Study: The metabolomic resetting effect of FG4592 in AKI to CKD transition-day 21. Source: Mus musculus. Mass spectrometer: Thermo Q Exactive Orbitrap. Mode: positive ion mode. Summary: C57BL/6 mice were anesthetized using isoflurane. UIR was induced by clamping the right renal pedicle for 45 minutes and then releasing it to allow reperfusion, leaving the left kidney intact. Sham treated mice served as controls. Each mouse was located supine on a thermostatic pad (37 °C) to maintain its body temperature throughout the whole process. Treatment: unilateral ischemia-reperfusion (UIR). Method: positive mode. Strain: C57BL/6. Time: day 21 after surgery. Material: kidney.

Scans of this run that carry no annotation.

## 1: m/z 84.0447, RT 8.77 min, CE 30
55.0549	1
56.0502	17
57.0341	1
84.0448	100

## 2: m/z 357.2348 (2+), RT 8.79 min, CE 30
73.0289	6
80.0549	12
87.0445	7
89.0600	100
90.0634	5
92.6729	2
102.0678	17
107.0704	4
124.0805	9
133.0858	58
134.0891	2
146.0934	5
155.0985	5
177.1115	16

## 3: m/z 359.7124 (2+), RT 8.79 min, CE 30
63.1619	4
80.0486	6
83.0565	5
89.0601	100
90.0635	6
103.9390	5
133.0859	51
138.3916	5
144.0763	6
154.0680	5
177.1119	19
212.5879	6
274.0532	7
283.1759	6
471.7892	8
481.2595	24
525.2883	36
526.2922	11
559.2125	7
569.3134	30

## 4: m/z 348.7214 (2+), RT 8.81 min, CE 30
64.2870	3
72.0280	3
73.0290	6
80.0549	16
87.0444	5
87.5755	3
89.0600	100
91.2630	3
92.6753	6
102.0676	18
124.0806	5
133.0319	6
133.0856	44
135.9197	3
136.0617	21
136.4584	4
143.4073	4
168.3033	3
168.9897	3
177.1119	8
206.3936	3
214.4624	3
269.6114	3
309.3692	3
350.5921	3
562.5352	3
585.1686	3

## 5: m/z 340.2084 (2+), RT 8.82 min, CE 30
53.2328	3
73.0290	19
80.0548	18
82.2401	4
84.1078	3
85.8765	3
89.0600	100
102.0677	15
107.0710	5
109.5155	4
114.0698	4
118.4904	4
133.0855	32
169.9601	4
177.1113	5
306.5952	4
577.1367	4

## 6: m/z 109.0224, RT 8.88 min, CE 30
67.0548	6
77.9990	4
82.0655	3
86.0067	10
87.0043	100
94.0121	5
95.0119	3
96.0095	27

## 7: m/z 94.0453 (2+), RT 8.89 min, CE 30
50.5165	3
53.0393	9
54.0345	2
59.5217	10
62.0242	4
67.0547	4
68.5269	9
71.0296	100
71.5301	14
72.0283	7
78.0373	7
80.0348	59
80.5353	8
81.0336	5
82.5375	25
83.0379	4
87.0427	4
89.0399	3
91.0545	19
91.5426	6
92.0579	3
100.0245	5
105.0448	6
118.0348	5

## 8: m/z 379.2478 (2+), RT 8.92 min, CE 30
73.0289	6
80.0548	18
87.0443	6
89.0600	100
90.0634	3
92.6750	3
102.0677	17
107.0705	3
124.0807	8
131.0701	4
133.0857	60
146.0934	4
153.5994	2
155.0990	4
177.1118	14

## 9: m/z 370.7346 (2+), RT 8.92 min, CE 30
73.0290	10
80.0549	17
87.0445	7
89.0600	100
90.0637	4
91.0576	2
102.0678	14
107.0705	3
115.1051	2
124.0804	5
133.0858	51
152.2837	2
177.1118	9
205.1574	2
212.2628	2
502.5722	2

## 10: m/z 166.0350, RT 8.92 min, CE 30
84.9601	21
88.0219	100
89.0256	2
102.9705	5
120.0807	98
120.9810	3
121.0649	3
121.0841	4
131.0489	3
142.9666	10
143.9964	3
149.0229	11

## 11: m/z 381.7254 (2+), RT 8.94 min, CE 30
56.6564	6
57.0431	5
61.4208	6
66.2024	6
67.0159	11
89.0601	100
91.9702	6
92.6736	16
118.0466	7
133.0856	39
142.6054	7
144.0771	9
166.0912	7
177.1118	13
240.7408	7
291.8228	8
388.0528	7
525.2912	13
569.3123	44
613.3379	29
684.3711	7
727.6491	9

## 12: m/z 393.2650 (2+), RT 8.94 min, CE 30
57.0706	18
57.4812	4
59.6694	3
71.0860	26
73.7867	4
87.0447	6
89.0599	31
122.5077	4
131.9650	4
133.0857	15
142.4492	4
149.0231	100
150.0264	57
151.0274	7
167.0331	6
168.0365	6
172.8996	4
203.1930	5
279.3394	4
296.2681	4
346.6221	4
378.3206	5
545.5424	5

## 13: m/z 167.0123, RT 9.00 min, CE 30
84.9601	59
88.0219	8
94.0653	2
102.0219	2
102.9704	16
120.0808	100
120.9808	9
121.0648	3
121.0841	14
122.0602	2
124.0504	4
125.0708	3
125.9642	4
125.9861	4
126.0551	3
127.0387	3
131.0495	4
138.0546	2
139.0863	3
140.0703	3
142.9667	8
143.9757	5
143.9966	8
144.9656	3
149.0231	29
149.0594	3
149.0710	2
162.0072	3

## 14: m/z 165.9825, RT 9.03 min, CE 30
84.9600	17
88.0218	6
102.9703	5
107.0495	2
120.0807	100
120.9806	3
121.0647	2
121.0841	3
131.0490	3
142.9668	9
143.9969	3
149.0231	9
149.0594	3

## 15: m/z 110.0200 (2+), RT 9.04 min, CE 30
55.0549	2
66.4911	2
69.0704	7
77.9990	4
82.0655	2
86.0067	3
87.0043	100
87.5057	5
88.0044	3
94.0121	4
96.0095	25
97.0098	3
98.5122	16
113.9637	21
131.9741	19

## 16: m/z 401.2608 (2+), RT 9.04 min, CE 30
73.0288	7
73.0654	2
80.0547	11
87.0443	7
89.0601	100
90.0633	2
102.0678	17
107.0706	5
124.0805	13
124.5823	2
131.0703	5
133.0858	62
134.0892	4
146.0933	7
155.0986	6
177.1122	16

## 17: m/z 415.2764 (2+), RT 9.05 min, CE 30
65.4003	5
76.7231	5
85.2988	5
87.0444	10
89.0601	100
90.9871	5
92.6719	8
92.6767	7
98.5819	5
119.0854	11
133.0859	46
240.2321	5
308.2567	6
434.5835	6
779.3894	7

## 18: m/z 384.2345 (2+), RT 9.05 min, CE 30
68.3506	3
73.0289	16
76.2695	3
80.0549	21
87.0444	5
89.0600	100
89.9219	3
92.6741	5
102.0676	8
111.0736	3
133.0857	33
161.2343	3

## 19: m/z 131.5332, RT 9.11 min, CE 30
69.0704	3
84.0448	3
85.0481	6
86.0968	100
87.0043	17
88.0045	7
90.0552	2
96.0095	4
97.0098	12
98.0074	3
113.9637	3

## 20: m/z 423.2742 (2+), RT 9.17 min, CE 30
73.0290	8
73.0654	2
80.0548	14
87.0444	11
89.0600	100
102.0677	14
124.0804	12
133.0858	61
155.0982	3
177.1117	16
221.9602	2
239.9714	6

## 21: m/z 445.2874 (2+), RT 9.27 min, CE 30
73.0289	6
80.0549	11
87.0445	10
89.0601	100
91.0576	3
102.0676	15
107.0705	3
124.0805	9
131.0699	2
133.0858	69
134.0893	3
146.0936	7
155.0989	2
177.1115	13
216.1231	3
221.1374	2
283.1757	3
359.0299	6
653.8768	2
779.2380	2

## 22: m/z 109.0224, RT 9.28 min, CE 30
67.0549	3
77.9991	5
82.0654	2
86.0068	10
87.0044	100
94.0121	5
95.0120	2
96.0096	25

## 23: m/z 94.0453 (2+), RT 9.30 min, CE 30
50.5164	2
53.0393	10
54.0345	3
59.5217	11
62.0243	4
67.0548	6
68.5269	8
71.0296	100
71.5301	13
72.0284	5
78.0373	6
80.0348	51
80.5353	7
81.0336	4
82.5374	25
83.0380	5
87.0426	3
89.0400	3
91.0545	25
91.5426	5
92.0577	4
94.0453	3
96.0525	3
100.0246	5
105.0447	6
118.0350	4

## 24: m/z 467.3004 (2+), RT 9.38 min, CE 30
70.6178	2
73.0288	3
80.0548	5
85.1289	2
85.8010	2
87.0446	12
89.0600	100
94.9474	2
102.0677	7
102.5695	5
107.9670	3
114.8644	3
124.0806	11
133.0858	75
155.0991	4
173.6527	3
177.1122	23
226.0449	3
255.1143	3
277.4756	3
283.3181	3

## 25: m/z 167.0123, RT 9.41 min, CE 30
84.9601	46
102.9704	13
103.0542	2
107.0856	3
120.0808	100
120.9808	8
121.0650	3
121.0840	16
121.1016	2
122.0600	3
124.0504	3
125.0711	2
125.9644	4
125.9865	2
126.0551	4
127.0391	3
127.0503	4
131.0486	3
139.0869	2
140.0706	3
142.9669	7
143.9761	4
143.9964	7
144.9660	2
149.0231	27
149.0711	3
150.0553	2

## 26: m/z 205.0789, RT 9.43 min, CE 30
57.0706	42
149.0230	100
150.0264	5
167.0337	2
205.0790	20

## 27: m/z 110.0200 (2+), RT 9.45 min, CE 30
55.0550	2
67.0548	4
68.0500	2
69.0704	7
77.9989	3
82.0655	2
86.0068	3
87.0043	100
87.5059	5
94.0120	3
96.0095	36
97.0097	5
98.5122	15
113.9637	23
131.9741	20
154.9901	2

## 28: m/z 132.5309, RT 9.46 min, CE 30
69.0704	3
86.0968	100
87.1000	6
88.0045	5
88.0219	3
89.0022	4
97.0097	9
98.0074	7

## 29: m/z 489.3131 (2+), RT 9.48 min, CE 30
72.8644	4
72.8691	4
73.0290	5
73.1603	5
80.0548	6
87.0445	7
87.7402	4
88.7926	4
89.0601	100
91.4363	4
102.0674	7
102.5695	4
108.6694	5
114.8094	5
133.0858	57
137.3719	5
146.0935	6
155.0990	4
177.1116	22
181.0867	5
253.9893	5
317.2108	10
423.5071	5
557.7063	5
569.7568	5
619.2291	5
779.3141	7
779.4409	6

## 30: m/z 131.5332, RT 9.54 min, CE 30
69.0704	4
84.0448	3
85.0481	6
86.0968	100
87.0043	18
88.0045	10
89.0023	2
96.0095	4
97.0097	14
98.0073	3
113.9636	3

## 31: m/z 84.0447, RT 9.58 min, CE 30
55.0549	1
56.0502	17
57.0342	1
84.0448	100

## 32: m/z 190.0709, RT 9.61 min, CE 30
121.0284	2
149.0231	100
150.0264	6
167.0342	2
167.0551	11

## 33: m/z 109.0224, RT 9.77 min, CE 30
67.0548	3
77.9990	4
82.0655	2
86.0067	10
87.0044	100
94.0121	6
95.0118	2
96.0096	26

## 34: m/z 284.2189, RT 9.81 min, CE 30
283.2248	1
284.2193	100
284.2928	14

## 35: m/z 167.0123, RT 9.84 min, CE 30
84.9601	36
102.9484	2
102.9705	9
103.0542	2
107.0857	2
120.0808	100
120.9809	6
121.0651	3
121.0841	14
124.0505	3
125.9641	3
125.9864	2
126.0548	4
127.0394	3
127.0492	3
131.0494	3
139.0865	3
140.0713	3
142.9670	6
143.9754	4
143.9966	6
149.0231	23
149.0598	3
149.0710	2

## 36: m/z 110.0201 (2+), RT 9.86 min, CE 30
55.0550	2
66.4911	2
68.0501	2
69.0704	7
77.9991	4
86.0066	3
87.0044	100
87.5057	6
88.0044	2
94.0121	4
96.0096	31
97.0097	5
98.5122	16
113.9637	23
131.9741	22
154.9902	2

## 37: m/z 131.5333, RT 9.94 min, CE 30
69.0704	3
84.0447	3
85.0481	6
86.0605	2
86.0968	100
87.0043	21
88.0045	11
89.0022	3
96.0096	5
97.0098	17
98.0074	4
106.0149	2
111.0202	3
113.9637	3
115.9642	2

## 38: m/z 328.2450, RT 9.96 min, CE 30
328.2454	100

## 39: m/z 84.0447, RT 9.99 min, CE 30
55.0550	1
56.0502	18
57.0342	1
74.0969	1
84.0448	100

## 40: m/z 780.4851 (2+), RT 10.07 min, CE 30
110.0711	62
120.0804	81
129.1023	100
138.3039	36
154.0842	51
178.9647	39
184.0725	52
188.8187	50
242.2175	53
420.6616	66
599.3620	62
1162.7751	94
1176.8669	73

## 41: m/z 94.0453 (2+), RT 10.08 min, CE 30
50.5165	2
53.0394	18
54.0345	4
59.5218	10
62.0241	3
67.0548	9
68.5270	9
71.0296	100
71.5300	13
72.0284	6
78.0373	4
80.0348	73
80.5355	11
81.0337	5
82.5375	29
83.0382	5
87.0426	2
89.0401	6
91.0545	37
91.5427	12
92.0579	5
96.0528	4
100.0246	6
105.0450	13
118.0351	5

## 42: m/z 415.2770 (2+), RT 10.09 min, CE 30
59.7146	4
69.3174	5
73.0289	7
75.9148	5
76.9396	4
87.0446	5
89.0601	100
93.0367	6
95.0160	6
99.0807	7
100.2245	5
119.0523	19
119.0852	9
133.0860	72
143.1069	6
147.0469	8
156.9648	5
162.7320	5
163.0781	9
177.1125	11
508.5531	5

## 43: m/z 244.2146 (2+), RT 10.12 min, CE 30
53.6311	3
57.0706	16
58.0658	100
59.0691	3
73.0286	3
86.0972	4
92.6714	7
92.6774	5
98.0605	3
112.0506	24
113.0346	26
120.7279	3
140.1431	58
141.1465	4
148.9761	3
171.1383	5
180.9558	4
182.0828	3
198.0905	4
207.6705	52
208.1725	15
235.1664	4
244.2149	17
348.2870	40
349.2899	3
357.1297	3
374.3021	16
375.3097	3

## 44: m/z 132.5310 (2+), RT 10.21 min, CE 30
69.0705	4
86.0968	100
87.1001	7
88.0046	7
88.0219	3
89.0023	5
97.0098	13
98.0075	10
99.5125	7
100.5101	6
106.0149	2
108.5177	3
109.5154	3

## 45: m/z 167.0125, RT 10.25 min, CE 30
84.9601	30
102.9704	8
107.0495	2
120.0809	100
120.9810	5
121.0654	3
121.0842	14
122.0601	2
124.0505	3
125.0710	3
125.9645	3
125.9858	3
126.0550	4
127.0389	4
127.0500	3
131.0495	3
139.0866	2
140.0707	3
142.9668	8
143.9758	3
143.9966	5
144.9662	2
149.0232	23
149.0710	2

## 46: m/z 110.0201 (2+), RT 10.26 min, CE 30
55.0550	2
69.0704	9
77.9990	3
86.0069	3
86.5057	2
87.0044	100
87.5060	5
88.0043	2
94.0121	3
96.0096	37
96.5109	2
97.0098	6
98.5123	18
113.9638	25
131.9742	22
154.9901	3

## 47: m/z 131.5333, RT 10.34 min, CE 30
69.0705	3
84.0448	3
85.0481	7
86.0968	100
87.0044	24
88.0046	16
89.0023	4
90.0553	2
96.0096	6
97.0098	23
98.0075	6
106.0149	3
111.0203	3
113.9638	4
115.9642	3

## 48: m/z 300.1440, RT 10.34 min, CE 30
58.0659	2
106.0652	4
140.1432	1
282.1335	1
300.1443	100

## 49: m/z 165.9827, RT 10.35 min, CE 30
84.9601	11
102.9706	2
120.0809	100
121.0650	3
121.0840	3
131.0491	3
142.9668	9
149.0231	8

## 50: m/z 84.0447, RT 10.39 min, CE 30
56.0502	18
57.0342	1
84.0448	100

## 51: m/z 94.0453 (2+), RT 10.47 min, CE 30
53.0393	15
54.0347	8
59.5218	6
62.0244	4
67.0549	8
68.5270	8
71.0296	100
71.5302	9
72.0284	6
78.0374	8
80.0348	52
80.5356	5
81.0337	4
82.5375	27
83.0381	5
89.0400	2
91.0546	35
91.5426	6
92.0580	6
94.0454	5
96.0528	5
100.0245	3
105.0447	10
118.0350	2
